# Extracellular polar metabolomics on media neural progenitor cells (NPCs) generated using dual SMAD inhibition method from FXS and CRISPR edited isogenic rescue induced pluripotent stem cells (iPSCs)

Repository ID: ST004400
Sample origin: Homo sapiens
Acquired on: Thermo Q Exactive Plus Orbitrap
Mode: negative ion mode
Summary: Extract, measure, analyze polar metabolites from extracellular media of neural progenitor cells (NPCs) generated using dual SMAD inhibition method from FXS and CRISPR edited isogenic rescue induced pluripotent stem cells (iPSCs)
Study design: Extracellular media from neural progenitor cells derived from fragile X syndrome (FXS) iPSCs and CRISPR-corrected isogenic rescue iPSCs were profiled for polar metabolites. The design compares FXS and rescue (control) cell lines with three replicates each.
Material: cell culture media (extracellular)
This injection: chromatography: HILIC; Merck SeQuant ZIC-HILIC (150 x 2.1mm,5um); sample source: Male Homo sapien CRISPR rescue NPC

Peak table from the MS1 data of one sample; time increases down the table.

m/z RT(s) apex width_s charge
243.100 492 1.7e5 7 -
315.101 492 1.7e5 10 -
292.059 492 1.4e5 11 -
252.099 492 1.3e5 13 -
96.044 492 1.3e5 20 -
224.067 492 1.2e5 10 -
227.104 492 1.2e5 8 -
269.116 492 1.1e5 4 -
221.067 492 1.0e5 4 -
257.116 492 1.0e5 4 -
231.099 492 1.0e5 4 -
234.099 492 9.8e4 4 -
264.100 492 9.6e4 7 -
222.078 492 9.4e4 4 -
273.110 492 8.4e4 4 -
228.052 492 8.2e4 4 -
256.083 492 7.8e4 23 -
254.104 492 7.3e4 4 -
223.051 492 6.3e4 7 -
524.201 492 6.2e4 4 -
270.099 492 5.8e4 4 -
627.221 492 1.3e5 16 -
643.198 492 1.1e5 15 1
458.126 492 8.0e4 8 -
145.118 494 5.3e5 10 -
145.044 494 4.8e5 11 -
97.039 494 4.0e5 10 -
230.067 494 3.8e5 16 -
99.019 494 3.7e5 7 -
99.055 494 2.8e5 14 -
145.080 494 2.5e5 8 -
94.982 494 2.4e5 6 -
79.956 494 2.3e5 24 -
271.094 494 2.1e5 16 -
176.056 494 2.0e5 7 -
96.055 494 1.9e5 7 -
139.039 494 1.3e5 24 -
97.181 494 1.3e5 13 -
72.044 494 1.2e5 13 -
461.169 494 9.8e4 11 -
329.087 494 8.6e4 18 -
314.103 494 7.9e4 6 -
650.237 494 5.3e4 10 -
175.062 495 6.8e5 8 -
95.024 495 6.8e5 8 -
124.050 495 6.2e5 7 -
172.062 495 6.0e5 7 -
149.046 495 5.5e5 7 -
189.077 495 5.4e5 10 -
110.035 495 5.3e5 7 -
160.051 495 5.2e5 7 -
187.062 495 5.2e5 8 -
82.040 495 4.8e5 8 -
216.088 495 4.6e5 10 -
202.073 495 4.5e5 7 -
119.024 495 4.4e5 7 -
173.046 495 4.2e5 8 -
116.024 495 3.9e5 7 -
177.077 495 3.8e5 7 -
144.056 495 3.8e5 8 -
210.078 495 3.7e5 7 -
201.077 495 3.6e5 7 -
133.040 495 3.5e5 7 -
158.046 495 3.5e5 7 -
173.082 495 3.4e5 7 -
164.045 495 3.4e5 7 -
135.030 495 3.4e5 10 -
146.071 495 3.4e5 6 -
150.030 495 3.3e5 7 -
94.003 495 3.3e5 7 -
191.057 495 3.1e5 6 -
213.089 495 3.1e5 20 -
146.035 495 3.1e5 7 -
169.051 495 3.0e5 6 -
108.055 495 3.0e5 7 -
135.055 495 3.0e5 16 -
228.089 495 2.8e5 8 -
178.061 495 2.7e5 6 -
211.072 495 2.7e5 16 -
134.071 495 2.6e5 7 -
96.008 495 2.6e5 10 -
225.089 495 2.6e5 3 -
120.019 495 2.6e5 7 -
166.061 495 2.5e5 7 -
196.062 495 2.5e5 10 -
111.055 495 2.5e5 8 -
255.099 495 2.4e5 7 -
119.060 495 2.4e5 7 -
126.055 495 2.4e5 31 -
123.019 495 2.3e5 7 -
139.050 495 2.3e5 8 -
115.014 495 2.0e5 6 -
204.088 495 1.9e5 8 -
201.019 495 1.9e5 16 -
228.099 495 1.8e5 11 -
230.104 495 1.7e5 4 -
162.077 495 1.7e5 8 -
244.084 495 1.6e5 7 -
100.003 495 1.6e5 4 -
232.083 495 1.5e5 3 -
223.073 495 1.5e5 7 -
164.071 495 1.5e5 11 -
241.084 495 1.5e5 7 -
203.056 495 1.4e5 10 -
226.073 495 1.4e5 10 -
147.055 495 1.3e5 6 -
108.032 495 1.2e5 7 -
94.040 495 1.2e5 6 -
246.099 495 1.2e5 6 -
72.008 495 1.2e5 6 -
278.116 495 1.1e5 6 -
240.089 495 1.1e5 26 -
251.105 495 9.7e4 8 -
266.116 495 9.0e4 4 -
313.100 495 8.7e4 11 -
153.066 495 8.6e4 6 -
229.072 495 7.7e4 8 -
227.093 495 7.4e4 6 -
249.089 495 7.3e4 4 -
454.138 495 7.1e4 14 1
268.094 495 7.1e4 11 -
662.102 495 1.4e5 14 1
460.172 495 1.0e5 18 -
291.131 496 2.3e5 3 -
128.029 496 1.9e5 13 -
236.104 496 1.6e5 14 -
649.231 496 1.2e5 14 -
247.039 496 7.9e4 7 -
310.105 496 7.0e4 8 -
312.113 496 5.4e4 6 -
405.143 496 5.4e4 7 -
145.073 498 3.5e5 6 -
116.034 498 2.9e5 26 -
94.976 498 2.4e5 6 -
529.159 498 2.2e5 7 1
138.055 498 1.3e5 17 -
146.024 498 1.2e5 16 -
94.991 498 1.1e5 6 -
209.093 498 7.8e4 13 -
267.100 498 7.6e4 23 -
632.204 498 6.2e4 8 -
240.100 498 5.7e4 6 -
273.081 498 1.1e5 12 -
311.110 499 3.6e5 11 -
236.077 499 2.3e5 21 -
253.083 499 2.0e5 26 -
186.040 499 1.3e5 37 -
132.042 499 1.1e5 9 -
258.062 499 1.0e5 10 -
434.140 499 6.6e4 11 -
579.208 500 3.6e5 14 -
238.072 500 2.5e5 21 1
468.119 500 7.1e4 10 -
173.056 501 2.9e5 26 -
193.090 501 9.9e4 19 -
578.194 501 8.9e4 14 -
655.231 501 8.2e4 11 1
445.154 501 5.6e4 11 -
404.105 502 5.1e5 12 1
397.004 502 5.0e5 14 1
608.205 502 3.4e5 9 1
94.976 502 2.5e5 11 -
222.098 502 2.0e5 10 -
94.991 502 1.4e5 6 -
180.066 502 9.4e4 29 -
154.050 502 8.8e4 24 -
153.055 502 8.3e4 7 -
467.148 502 7.2e4 13 -
232.046 502 6.5e4 13 -
249.109 502 5.7e4 14 -
293.099 502 6.0e5 11 1
299.097 502 4.4e5 14 1
305.012 502 3.6e5 13 -
378.089 502 2.9e5 11 -
580.211 502 7.4e4 16 1
683.225 502 7.0e4 10 -
635.217 502 6.9e4 10 1
487.149 502 6.4e4 11 -
461.133 502 5.7e4 10 -
108.019 504 4.7e5 6 -
147.067 504 4.4e5 10 -
124.050 504 3.9e5 10 -
172.062 504 3.9e5 10 -
202.072 504 3.3e5 10 -
177.077 504 3.3e5 10 -
188.056 504 3.2e5 18 -
146.035 504 3.1e5 10 -
210.078 504 3.0e5 10 -
173.082 504 3.0e5 10 -
146.071 504 2.8e5 10 -
160.051 504 2.8e5 10 -
133.040 504 2.7e5 10 -
225.089 504 2.5e5 3 -
116.024 504 2.5e5 10 -
201.077 504 2.4e5 10 -
135.030 504 2.4e5 6 -
158.046 504 2.3e5 9 -
164.046 504 2.0e5 10 -
214.073 504 2.0e5 10 -
183.067 504 1.9e5 10 -
161.082 504 1.9e5 9 -
164.082 504 1.9e5 6 -
212.094 504 1.8e5 9 -
160.061 504 1.7e5 13 -
174.066 504 1.6e5 10 -
120.019 504 1.5e5 9 -
239.105 504 1.4e5 3 -
224.094 504 1.4e5 4 -
119.060 504 1.4e5 9 -
147.055 504 1.3e5 6 -
178.072 504 1.3e5 9 -
178.061 504 1.3e5 7 -
96.055 504 1.2e5 9 -
94.949 504 1.0e5 10 -
153.066 504 1.0e5 6 -
380.086 504 1.0e5 13 -
131.090 504 8.1e4 52 -
165.066 504 8.1e4 14 -
181.050 504 6.7e4 7 -
167.034 504 6.4e4 13 -
231.099 504 6.3e4 4 -
258.099 504 6.2e4 10 -
244.120 504 6.2e4 4 -
227.068 504 6.1e4 7 -
249.089 504 6.1e4 14 -
110.071 504 6.0e4 6 -
221.067 504 5.9e4 4 -
282.111 504 5.7e4 17 -
579.241 504 7.5e4 16 1
378.994 505 2.0e5 20 -
470.152 505 1.5e5 14 -
534.204 505 1.3e5 13 -
496.179 505 3.0e5 14 1
542.173 505 7.2e4 11 1
667.301 505 5.9e4 19 -
379.082 506 6.8e5 13 -
77.968 506 6.2e5 94 -
120.065 506 4.0e5 43 -
96.984 506 3.9e5 150 -
265.083 506 3.8e5 12 -
193.035 506 1.6e5 16 -
363.091 506 9.2e4 12 1
193.061 506 8.5e4 20 -
118.979 506 6.9e4 6 -
191.082 506 6.2e4 6 -
285.082 506 5.7e4 10 -
509.160 507 9.2e4 13 1
364.978 507 5.8e4 11 -
78.965 508 4.7e5 20 -
150.030 508 1.9e5 7 -
135.030 508 1.9e5 7 -
152.045 508 1.3e5 10 -
382.989 508 1.2e5 12 -
213.059 508 9.3e4 9 -
117.054 508 8.0e4 10 -
189.040 508 7.2e4 6 -
224.056 508 7.1e4 28 -
461.043 508 6.9e4 9 -
341.009 508 6.8e4 10 -
171.077 508 6.4e4 7 -
216.036 508 6.1e4 6 -
653.286 508 6.7e4 17 -
293.891 509 1.7e5 10 -
111.044 509 8.8e4 9 -
94.970 509 8.6e4 13 -
298.990 509 8.1e4 10 -
207.036 509 6.4e4 6 -
182.963 509 5.6e4 10 -
236.056 511 6.0e5 20 -
174.961 511 2.0e5 13 -
137.986 511 7.7e4 16 -
175.953 511 5.4e4 6 -
234.921 511 2.9e5 12 -
446.152 512 6.8e5 7 1
233.924 512 4.1e5 13 1
286.912 512 3.2e5 11 -
272.087 512 2.5e5 7 1
235.072 512 2.4e5 31 -
288.909 512 1.3e5 13 -
168.066 512 1.2e5 29 -
177.040 512 1.2e5 34 -
192.066 512 7.5e4 27 -
144.029 512 7.1e4 16 -
258.071 512 6.8e4 7 1
284.099 512 3.6e5 10 1
364.889 512 7.1e4 10 1
299.982 512 5.5e4 10 -
355.978 514 4.3e5 8 1
231.060 514 2.8e5 7 1
337.968 514 2.5e5 9 -
164.001 514 1.3e5 10 -
340.017 514 7.0e4 16 -
172.969 514 6.4e4 11 -
179.034 514 6.3e4 11 -
314.097 514 9.5e4 14 1
148.050 515 6.6e5 11 -
122.035 515 6.5e5 6 -
134.035 515 6.2e5 6 -
72.008 515 2.9e5 17 -
116.024 515 2.1e5 4 -
182.012 515 1.7e5 10 -
135.030 515 1.6e5 6 -
111.055 515 1.3e5 7 -
182.046 515 9.3e4 6 -
212.094 515 8.6e4 7 -
199.061 515 8.5e4 9 -
411.057 515 6.8e4 29 -
237.005 515 5.7e4 6 -
488.163 515 6.5e5 10 1
80.964 516 4.9e5 6 -
130.050 516 3.7e5 6 -
278.999 516 1.9e5 11 1
279.997 516 1.7e5 13 -
74.992 516 1.5e5 23 -
94.987 516 8.3e4 9 -
209.934 516 7.8e4 16 -
237.060 516 6.9e4 29 -
289.036 516 5.5e4 10 -
150.022 518 4.6e5 11 -
147.042 518 3.5e5 11 -
297.022 518 2.1e5 10 -
273.070 518 1.9e5 10 1
103.998 518 1.3e5 60 -
353.028 518 1.3e5 9 1
255.070 518 1.0e5 25 -
295.052 518 1.0e5 10 -
95.012 518 1.0e5 13 -
152.059 518 7.2e4 6 -
215.056 518 6.7e4 10 -
301.053 518 6.9e4 15 -
320.011 519 4.1e5 10 1
144.066 519 2.9e5 19 -
337.063 519 2.5e5 9 1
267.012 519 2.3e5 9 1
359.045 519 1.5e5 9 -
135.011 519 1.4e5 47 -
475.966 519 1.3e5 10 1
75.027 519 1.2e5 13 -
337.051 519 1.2e5 10 -
331.046 519 1.2e5 9 -
273.058 519 7.5e4 10 -
379.978 519 6.9e4 14 1
315.081 520 5.8e5 7 1
315.069 520 1.2e5 9 1
156.029 521 1.7e5 13 -
151.062 521 1.1e5 11 -
238.108 521 1.0e5 71 -
120.011 521 8.1e4 9 -
457.955 521 8.1e4 11 1
138.055 521 7.6e4 6 -
399.985 521 7.3e4 11 -
181.013 521 6.8e4 6 -
176.057 521 6.1e4 6 -
302.001 521 5.9e4 16 -
341.993 521 5.5e4 17 -
91.029 522 5.5e5 6 -
80.964 522 5.1e5 6 -
168.027 522 4.6e5 14 -
138.066 522 1.4e5 16 -
135.030 522 1.4e5 7 -
123.019 522 1.2e5 14 -
166.061 522 1.2e5 9 -
146.054 522 1.1e5 14 -
152.046 522 1.0e5 14 -
126.019 522 8.9e4 14 -
104.024 522 8.8e4 10 -
183.040 522 8.1e4 10 -
150.041 522 7.8e4 19 -
181.050 522 6.9e4 6 -
78.965 524 4.8e5 24 -
148.014 524 1.2e5 90 -
78.973 524 8.9e4 82 -
154.086 524 7.9e4 66 -
208.020 524 7.4e4 7 -
137.071 524 6.8e4 7 -
118.003 524 6.4e4 7 -
139.003 524 5.9e4 10 -
301.065 525 2.4e5 8 1
247.039 525 2.2e5 10 -
117.054 525 8.6e4 16 -
75.007 526 6.8e5 4 -
135.970 526 2.2e5 145 -
110.975 526 1.9e5 142 -
135.030 526 1.2e5 6 -
209.934 526 9.8e4 17 -
323.047 526 7.6e4 10 -
137.985 526 7.0e4 9 -
97.181 526 6.2e4 10 -
169.061 526 5.8e4 13 -
474.147 527 9.9e4 16 1
80.964 528 5.6e5 11 -
114.018 528 5.5e5 17 -
94.976 528 2.6e5 13 -
165.066 528 7.9e4 13 -
327.978 528 7.9e4 13 -
187.987 528 7.1e4 11 -
287.050 529 4.4e5 7 -
94.991 529 1.6e5 6 -
74.992 529 1.6e5 13 -
133.026 529 1.4e5 10 -
